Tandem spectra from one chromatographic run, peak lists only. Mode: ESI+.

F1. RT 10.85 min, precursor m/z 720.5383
strong (>30%): 608.4182 720.5449
medium (5-30%): 324.1479 452.2925 452.3157 496.2891 548.3942 561.4923 604.5557 607.3806 609.4145
weak (<5%): 204.1369 234.1491 242.1158 278.1323 312.1409 316.2349 342.1765 362.3409 366.1492 378.3209 384.3222 390.2678 392.2728 433.3011 463.2173 497.2982 503.3921 564.4189 571.0621 579.3234 608.4799 610.4194 645.3801 695.3350 717.4494

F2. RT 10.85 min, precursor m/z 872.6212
strong (>30%): 872.6276
medium (5-30%): 261.1116 264.2029 288.1558 321.2826 323.1137 325.1251 356.0894 357.0651 362.1571 380.1684 381.1741 400.2318 404.2860 421.3516 436.2373 468.4394 469.3174 473.2546 487.3240 502.3155 503.3301 589.3100 590.2574 620.4669 646.3627 700.4800 707.4630 760.4882 784.4963 795.6389 803.5434 812.5950 869.5180 870.5413 870.6146

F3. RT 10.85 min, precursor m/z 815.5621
strong (>30%): 236.0266 601.5187 602.5200
medium (5-30%): 237.0320 238.0323 263.2343 265.2481 378.3040 380.3134 475.2915 489.3532 575.5112 576.5043 599.4840 600.5109 603.5260 627.4791 638.5022 696.4562 697.4651 755.5789 813.5421
weak (<5%): 219.0216 264.2553 319.2610 323.2019 331.2194 338.1693 367.2144 382.2556 598.4962 601.7114 602.6761 613.3299 617.4933 638.5804

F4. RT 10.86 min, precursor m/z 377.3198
strong (>30%): 375.2906
medium (5-30%): 225.1603 293.2310 374.2881
weak (<5%): 163.0385 170.1065 182.1128 187.1113 187.1494 195.1220 196.1279 197.1342 199.1523 208.1279 213.1619 237.1579 238.1644 251.1735 252.1824 253.1995 272.8745 279.2022 319.2189 349.8097 375.2509 375.3495

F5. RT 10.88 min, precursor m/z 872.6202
strong (>30%): 872.6242
medium (5-30%): 277.1052 317.1735 321.1307 356.0677 359.0608 380.1742 399.1522 501.3127 508.3587 559.4865 812.6088 813.6044 870.6095
weak (<5%): 224.1383 233.0806 269.2356 281.1888 284.9975 299.2521 303.1641 324.1147 325.1429 362.1574 364.1705 367.1308 455.1461 474.1724 563.1203 573.4955 592.2242 760.5092 769.6277 843.5663 870.5190 870.6683

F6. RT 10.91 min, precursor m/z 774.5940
strong (>30%): 267.0853 285.0969 511.3564 512.3591 771.5150 774.5952
medium (5-30%): 166.9866 194.0851 219.1016 221.0849 223.1017 225.0412 237.0786 293.1866 299.0624 450.2519 493.2188 494.7446 513.3652 514.3787 555.4208 556.4180 563.4198 575.5048 589.4738 634.3428 641.5583 696.3900 703.5268 704.5179 719.4849 720.4599 757.4159 759.5546 771.5892 772.5938

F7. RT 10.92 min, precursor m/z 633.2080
strong (>30%): 354.1002 396.1418 410.1606 466.2273 633.2029
medium (5-30%): 186.9452 187.1051 201.1635 229.1649 230.0794 238.2117 243.1767 247.1144 248.1496 250.1599 276.2327 288.0122 295.1785 299.2544 309.2375 317.1912 340.0829 341.0905 355.0982 364.1589 378.3425 379.3506 394.3239 397.1445 412.1598 435.2561 467.2262 468.2154 591.3761 629.5602 631.4951

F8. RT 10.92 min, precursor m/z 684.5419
strong (>30%): 239.0556 240.0598
medium (5-30%): 193.0469 195.0854 221.0447 222.0463 223.0612 257.0601 282.2768 295.1179 296.1424 297.0970 308.2268 312.2032 313.1298 315.1406 336.1373 343.2198 353.2375 356.2553 361.0363 361.1775 362.0288 384.3264 443.2764 518.2576 524.3750 584.4741 607.0576 648.7807 664.5593 680.4688 682.3732 682.5267 682.5842 682.7105

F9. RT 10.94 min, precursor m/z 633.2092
strong (>30%): 299.2345 354.1049 396.1468 466.2215 631.4795
medium (5-30%): 187.1111 198.1350 243.1735 244.1760 245.1375 258.0900 264.1275 297.0689 321.2289 338.2664 340.2341 356.0985 357.0574 378.3386 390.3072 397.1617 410.1506 411.1672 412.1702 413.2070 465.0630 466.9362 467.2321 468.2364 511.4310 545.3598 592.8599 603.4556 616.4291 629.4460 631.5788

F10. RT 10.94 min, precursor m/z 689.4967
strong (>30%): 689.4962
medium (5-30%): 221.0513 225.0533 240.0591 313.2732 575.5040 577.3681 579.4069
weak (<5%): 195.1259 197.0741 213.1609 222.0438 224.0620 259.0798 268.9907 272.1240 275.2022 289.1065 313.1911 321.2843 336.1498 337.2694 390.3648 443.7744 465.2474 489.2526 490.3545 523.4093 576.5453 629.4932 629.5898 633.4252 639.5749 660.6929 686.4267 687.5579

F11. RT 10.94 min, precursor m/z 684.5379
strong (>30%): 221.0449 239.0532
medium (5-30%): 179.0347 193.0004 193.0486 195.0691 196.0683 219.1414 239.1378 241.1916 257.0653 265.1097 267.2741 295.1146 313.1316 315.0187 325.1964 341.0205 344.2179 362.3459 363.1174 370.2812 453.4847 463.2535 497.2821 527.9707 548.4243 551.3192 552.3354 602.4666 616.5166 617.5435 618.2689 664.4381 681.5163 682.5612

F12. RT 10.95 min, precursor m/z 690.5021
strong (>30%): 577.3610 690.5017
medium (5-30%): 202.0292 203.1510 209.0793 230.0446 239.2387 241.0708 271.1704 272.1715 277.1949 296.1292 300.1151 307.2697 335.2354 371.2343 394.3230 401.2600 434.1842 465.2385 508.3247 540.9221 575.5170 576.4974 577.2998 578.4031 579.3649 579.4032 580.4004 595.4522 624.2062 636.5712 652.5292 653.4695 653.5174 688.5062

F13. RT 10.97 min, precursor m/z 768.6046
strong (>30%): 278.1374 322.1309 391.2798 424.2669
medium (5-30%): 184.0722 220.0957 232.1286 238.0679 242.1901 245.2353 251.1371 265.0619 268.1548 271.3173 294.1274 295.1337 296.1519 304.1213 306.1255 312.1422 333.1974 335.2217 396.1990 426.2914 443.2845 452.3313 480.3554 545.2662 556.3950 561.3002 568.3416 569.4404 613.2454 764.5814 765.4828 765.5840

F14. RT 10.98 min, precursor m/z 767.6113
strong (>30%): 278.1385 304.1153 322.1278 368.2029
medium (5-30%): 191.1785 220.2068 238.0724 239.0850 250.1449 251.1409 264.2419 265.1332 276.1223 276.2661 292.1806 294.1401 309.1001 324.2360 325.2116 325.3052 335.1966 336.1461 365.1217 439.2237 468.2647 546.3798 585.4993 602.5173 619.4482 670.5323 676.6561 695.4768 725.3988 748.6647 764.5226 765.5530

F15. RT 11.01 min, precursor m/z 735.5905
strong (>30%): 391.2627 392.2610 409.2675 497.2834 521.3962 735.5905
medium (5-30%): 175.1510 185.1299 233.1265 233.1612 252.1419 257.2252 258.2442 279.1289 295.1678 329.2446 335.3005 393.2678 405.0464 441.2135 498.2780 511.2789 522.3952 539.4127 553.4741 577.4554 599.5157 605.4654 613.4688 623.4726 651.5397 652.5161 696.7791 700.4861 733.4584 733.5331

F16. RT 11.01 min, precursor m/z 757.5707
strong (>30%): 757.5704
medium (5-30%): 181.1191 184.0745 239.0600 271.1121 273.1797 283.2590 299.0570 432.2356 515.3879 755.5129
weak (<5%): 241.0661 304.0161 311.1436 318.2126 363.1731 371.2380 371.3386 387.2325 409.3395 439.2173 499.4074 504.2367 508.4533 562.3798 575.5191 599.5063 614.5045 621.4722 645.4340 677.4528 687.5471 689.4824 697.3133 754.5589 755.4669

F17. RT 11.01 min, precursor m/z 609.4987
strong (>30%): 247.2030
medium (5-30%): 191.1438 207.1683 217.0578 231.1724 233.1493 248.2264 268.2967 269.2207 273.1223 320.2138 324.2898 334.2464 336.3374 354.1528 355.0795 419.9999 438.4113 459.3030 463.0628 509.4407 528.0327 553.3373 573.4537 606.4027 606.5916 607.4009 607.4429 607.5262

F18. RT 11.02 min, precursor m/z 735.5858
strong (>30%): 279.1324 391.2560 521.3951 522.3939
medium (5-30%): 173.1381 177.1656 209.0332 215.1790 233.1314 234.1321 257.2244 267.1732 295.1761 365.2555 392.2602 409.2681 441.2281 479.2792 493.3983 497.2812 498.3025 504.3840 539.4014 540.4203 573.4953 595.4727 599.5064 623.4658 624.4745 651.5262 693.4594 731.5921 732.5359 733.5612 733.6009 735.5887

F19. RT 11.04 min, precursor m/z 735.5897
strong (>30%): 391.2635 409.2653 521.3889 651.5378
medium (5-30%): 187.0753 199.1499 247.1226 248.1598 257.2199 258.2265 270.1274 277.1535 279.1357 310.2414 329.2573 365.3492 392.2634 410.2668 427.2927 453.2381 459.2462 494.4059 497.2792 511.3361 522.3982 540.4089 564.4131 573.4984 596.4615 623.4565 646.4467 675.4753 689.4205 732.0258 733.4308 733.4767

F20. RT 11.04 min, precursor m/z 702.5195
strong (>30%): 191.1438 215.0471 271.1098 285.0092 561.4990
medium (5-30%): 192.1439 199.0972 224.0701 225.0369 225.2199 231.1756 239.2313 263.2320 271.1812 279.2021 281.0496 291.2043 300.0651 308.1901 313.1946 341.0130 355.0895 360.0233 411.3705 434.2933 440.2834 447.2778 509.2315 531.3600 563.5090 647.4752 665.6427 681.5598 700.3538 700.4825 700.7378

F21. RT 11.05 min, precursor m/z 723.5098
strong (>30%): 723.5102
medium (5-30%): 175.1089 175.1456 193.2111 216.0520 239.1893 249.1853 271.1168 296.0899 329.2443 355.1977 359.2225 365.1510 391.2903 407.3900 443.1917 446.2610 457.2279 469.1414 487.3367 495.0203 496.2580 527.0428 549.4259 583.3542 583.4516 584.3673 584.4810 598.3349 605.5651 607.3947 620.4020 682.2767 683.4448 703.4805 721.4965

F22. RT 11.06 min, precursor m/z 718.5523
strong (>30%): 191.1433 215.0479 271.1049 309.0905
medium (5-30%): 187.1498 216.0528 262.1385 272.1174 292.0181 303.2419 314.7870 321.2651 340.1904 351.3264 352.9305 365.1582 378.2186 383.1565 430.0887 475.2595 518.3799 535.5074 573.4894 628.9564 657.4364 657.5146 681.5220 716.5305
weak (<5%): 489.3730 495.9969 606.3567 666.2419

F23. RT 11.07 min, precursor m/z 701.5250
strong (>30%): 191.1436 215.0460 271.1111 519.3687 562.4949 640.4838
medium (5-30%): 179.0737 201.0939 231.1701 241.2027 253.1967 257.1320 272.1103 277.1787 279.1954 286.0108 299.0614 305.1715 307.1832 309.0945 310.0894 311.2570 333.2439 336.2756 344.1965 359.0272 360.0273 391.2866 434.2957 493.3008 561.5022 589.5275 639.4795 643.4904 681.4942 698.5798

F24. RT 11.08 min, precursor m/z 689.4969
strong (>30%): 577.3621 689.4946
medium (5-30%): 195.0639 223.0558 231.0751 241.0708 243.0724 298.1342 361.2222 454.7664 575.4914 579.3788 687.5110
weak (<5%): 171.0250 196.0601 221.0412 225.1297 297.1317 315.1398 357.0830 378.1922 409.1737 465.2784 467.1084 500.3199 545.4572 549.2822 576.9696 577.6385 578.3593 580.3985 619.3869 627.4364 629.4322 685.5222 686.5235

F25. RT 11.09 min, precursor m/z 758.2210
strong (>30%): 239.0929 299.0603 341.0184 355.0712 359.0282 415.0334 429.0883
medium (5-30%): 184.0767 221.0813 225.0430 229.0267 241.0941 281.0503 282.0487 283.0285 285.0064 286.0042 300.0648 301.0601 313.1150 344.9758 356.0691 357.0629 360.0295 361.0229 369.1349 373.0758 416.0387 417.0366 419.0003 430.0964 431.0902 475.0098 476.0064 621.4818 640.4967

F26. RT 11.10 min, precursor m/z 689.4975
strong (>30%): 689.4968
medium (5-30%): 179.0248 191.1491 197.0789 213.0796 223.0638 241.0581 242.0764 268.2054 292.9484 295.1145 319.1074 337.1119 351.2633 453.2390 459.3027 465.2440 575.4986 576.5289 577.3815 578.3804 579.3760 582.2955 605.5424 671.6537 686.4358 686.6776
weak (<5%): 213.1050 353.1191 388.3557 407.2661 467.2636 628.4966 632.3758 644.3361 687.3080

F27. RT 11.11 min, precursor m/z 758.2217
strong (>30%): 239.0946 281.0511 299.0621 300.0625 355.0703 359.0278 415.0367
medium (5-30%): 221.0862 225.0454 226.0438 282.0529 283.0473 285.0084 301.0599 326.9684 341.0192 344.9738 356.0719 357.0687 360.0278 361.0251 416.0361 417.0342 429.0880 430.0907 475.0054 503.1092
weak (<5%): 227.0418 240.0979 342.0183 343.0124 345.9757 346.9733 373.0804 431.0842 504.1045

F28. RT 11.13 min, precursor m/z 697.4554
strong (>30%): 639.4940
medium (5-30%): 189.1629 215.0442 221.0454 259.1724 279.1896 305.1598 331.9237 337.2710 338.2037 367.3267 370.3159 386.2303 389.1838 406.2962 489.3486 496.4204 510.2861 565.3488 566.3483 575.5075 580.3828 597.4803 598.4858 607.9583 608.3825 615.4901 624.0189 624.4655 626.4269 634.2438 640.5094 645.5073 691.9194 695.6301 697.4546

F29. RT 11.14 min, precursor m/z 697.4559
strong (>30%): 639.4974 640.4991
medium (5-30%): 233.1845 233.2096 246.1546 271.1104 279.1898 287.1580 307.1837 338.2786 339.2821 343.2555 364.3178 393.1453 405.2376 409.2734 411.2103 429.2947 433.2614 467.3464 492.4160 511.2470 575.4982 575.5323 582.2495 597.4863 614.9931 639.9023 694.5916
weak (<5%): 223.1621 247.1641 413.3250 463.1464 519.3664 576.5134 598.4730

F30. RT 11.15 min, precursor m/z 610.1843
strong (>30%): 239.0953 285.0090 299.0609 355.0697
medium (5-30%): 221.0854 225.0412 240.0958 266.9994 268.9839 281.0527 282.0541 286.0114 287.0066 300.0652 301.0675 303.0193 344.9734 356.0670 357.0694 400.9860 401.9838 402.9870 415.0332 418.9947
weak (<5%): 222.0846 268.0004 283.0534 326.9627 345.9725 346.9706 358.0689 359.0258 373.0785 416.0391 417.0354 419.9970

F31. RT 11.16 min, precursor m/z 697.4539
strong (>30%): 639.4974 640.4973
medium (5-30%): 208.0345 221.0433 243.1743 279.2054 289.2272 311.2974 325.2026 359.2560 367.2443 431.3167 433.0213 490.9257 515.3519 575.4982 597.4877 641.5161 697.4579
weak (<5%): 176.1243 209.1142 279.1709 281.2309 337.2773 352.2413 521.0676 527.4462 576.5591 598.4979 599.5281 626.8234 630.3702 640.7340 641.5905 666.1143 694.6001

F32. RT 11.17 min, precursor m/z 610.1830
strong (>30%): 239.0948 285.0099 299.0613 355.0693 356.0710
medium (5-30%): 221.0822 240.0948 266.9993 268.9829 281.0508 286.0065 300.0618 301.0629 303.0185 344.9745 357.0702 373.0818 400.9826 415.0397 418.9931 419.9966
weak (<5%): 222.0846 225.0451 227.0188 241.0916 269.9776 283.0336 287.0058 326.9623 358.0765 359.0265 401.9854 402.9803 416.0351 417.0341 420.9928

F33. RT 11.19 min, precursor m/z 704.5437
strong (>30%): 286.1419 304.1541 322.1592 350.1576 434.2859 639.4849 704.5350
medium (5-30%): 190.1216 193.1593 212.1006 217.1226 223.1079 244.1373 245.1122 255.0889 262.1831 287.1517 288.1512 300.0555 311.1329 322.1917 323.1662 324.1797 356.0649 359.0486 393.2561 416.2784 436.3016 462.2873 546.4204 548.8867 561.4784 620.3528 640.4974 701.4492 701.5432

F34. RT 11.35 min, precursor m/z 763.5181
strong (>30%): 664.3199
medium (5-30%): 184.0739 226.0515 239.0957 300.0632 359.0336 362.0235 495.2133 551.3267 573.4958 584.1752 599.5034 605.5414 607.2601 607.3887 607.4368 608.2653 608.3947 610.2165 621.4608 624.5189 636.3557 642.4410 648.2906 649.2747 664.3917 665.3226 666.3325 667.3457 696.3016 719.4641 719.6019 760.5541 761.0438 761.3434 761.5595

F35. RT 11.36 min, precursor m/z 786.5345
strong (>30%): 495.2650 551.3292 552.3250 607.3867
medium (5-30%): 184.0720 221.2184 231.0518 335.1821 438.1908 438.7617 439.2085 496.2561 551.3913 554.3497 575.5066 576.5092 578.5155 608.3949 608.7193 609.3979 663.4522 664.3124 664.4561 665.3220 665.4581 668.3366 722.3766 775.3414 784.1086 784.4958
weak (<5%): 550.4909 552.7086 553.3269 557.1137 755.3483 767.3562

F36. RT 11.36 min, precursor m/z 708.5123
strong (>30%): 495.2660 551.3316 552.3293 607.3958 608.3975 663.4568
medium (5-30%): 311.2280 383.1501 440.2096 496.2920 497.2953 647.4288 648.4418 664.4496 687.4649 691.9041 705.4368
weak (<5%): 405.2127 543.3897 547.7031 551.4041 609.3979 639.3956 664.3098 665.3269 666.4752 687.3876 689.4813 704.3441

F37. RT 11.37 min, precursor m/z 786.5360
strong (>30%): 551.3287 607.3903
medium (5-30%): 184.0750 439.2266 495.2644 496.2633 552.3359 553.3348 575.4999 576.5089 608.3980 663.4551 664.4655 685.4329
weak (<5%): 225.0402 230.9453 384.1335 429.2855 487.4209 499.2318 540.3527 608.3279 609.3951 610.4152 664.3083 664.7028 666.3020 666.5249 667.5005 719.3724 766.4835 784.1700 784.5077

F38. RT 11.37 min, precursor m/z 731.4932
strong (>30%): 551.3286 607.3987 686.4442 687.4418
medium (5-30%): 173.1313 215.1835 217.0951 451.2706 495.2682 496.2737 500.3963 552.3220 588.4932 592.3819 607.4544 608.3882 623.2817 647.4263 648.4411 663.4454 664.3214 665.4832 683.3073 688.4479 691.4156 691.9078 692.8975 692.9391 693.4066 696.3507 699.9254 704.3848 720.3934 720.5168 721.4011 722.3796

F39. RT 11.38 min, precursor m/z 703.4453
strong (>30%): 685.4335 686.4359
medium (5-30%): 225.2318 551.3514 607.3984 687.4418
weak (<5%): 304.1623 306.2869 355.0672 356.0736 367.3712 373.0765 408.2153 539.3481 551.3157 561.5128 634.9996 663.4518 685.5224 686.2770 688.4609 690.8835 701.4212

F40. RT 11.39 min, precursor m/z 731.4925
strong (>30%): 686.4368 687.4499
medium (5-30%): 184.0780 191.0754 245.0432 309.2789 327.0811 431.2930 495.2635 551.3224 552.3159 607.3826 608.3895 609.3891 647.4207 650.4146 663.4459 664.3088 675.8910 685.5583 688.4370 689.4539 691.9231 693.4155 721.3835 722.4332 728.5679 729.5441
weak (<5%): 397.3345 551.3822 664.4582 687.6124 688.3235 688.5347 692.4339 692.9251

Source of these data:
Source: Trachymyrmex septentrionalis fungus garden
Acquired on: maXis
Method: C18 reversed phase, ESI, maXis Q-TOF
Material: fungus garden
Extract: dichloromethane/methanol
Study: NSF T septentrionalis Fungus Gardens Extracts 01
